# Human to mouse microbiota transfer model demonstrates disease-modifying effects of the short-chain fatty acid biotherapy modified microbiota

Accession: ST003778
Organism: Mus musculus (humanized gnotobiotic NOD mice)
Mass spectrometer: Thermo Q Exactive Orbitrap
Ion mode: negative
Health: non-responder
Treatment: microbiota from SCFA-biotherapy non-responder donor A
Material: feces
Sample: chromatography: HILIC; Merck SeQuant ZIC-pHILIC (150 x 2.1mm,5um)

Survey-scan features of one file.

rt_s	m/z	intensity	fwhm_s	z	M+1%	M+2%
707	164.0353	2.6e5	29	-	-	-
707	306.0644	2.2e5	30	-	-	-
707	173.0454	2.2e5	64	-	-	-
707	313.0561	2.1e5	40	-	-	-
707	289.0559	2.1e5	36	-	-	-
708	125.8997	7.3e5	375	-	-	-
708	180.0414	4.5e5	15	-	-	-
708	173.0695	2.6e5	18	-	-	-
708	339.1925	2.4e5	15	-	-	-
708	311.0884	2.3e5	15	-	-	-
708	286.1886	2.0e5	29	-	-	-
709	151.0261	1.4e6	14	-	-	-
709	513.1938	3.4e5	20	-	-	-
709	316.1515	2.0e5	16	-	-	-
710	329.1470	1.7e6	18	1	14	11
710	274.1409	1.5e6	16	1	14	-
710	138.0671	3.5e5	27	-	-	-
710	317.1354	3.3e5	15	-	-	-
710	432.1502	2.2e5	81	-	-	-
710	347.0964	2.0e5	21	-	-	-
711	319.1151	7.8e5	15	1	14	-
711	152.9958	6.0e5	17	-	-	-
711	123.0451	2.6e5	17	-	-	-
712	242.0781	2.0e6	16	1	12	-
712	453.1510	3.0e5	19	-	-	-
712	293.1084	2.9e5	19	-	-	-
712	351.1282	2.6e5	24	-	-	-
712	349.1612	2.1e5	12	-	-	-
713	220.0395	1.6e6	16	-	-	-
713	577.1875	2.5e5	16	-	-	-
713	301.0027	2.5e5	14	-	-	-
713	261.0979	2.4e5	18	-	-	-
713	343.1157	2.0e5	14	-	-	-
713	182.0570	9.1e5	26	-	-	-
713	290.0544	4.3e5	18	-	-	-
713	563.1396	3.7e5	22	-	-	-
713	290.1152	3.1e5	25	-	-	-
713	328.1022	2.3e5	31	-	-	-
713	371.1454	2.0e5	24	-	-	-
714	311.1375	4.0e5	15	-	-	-
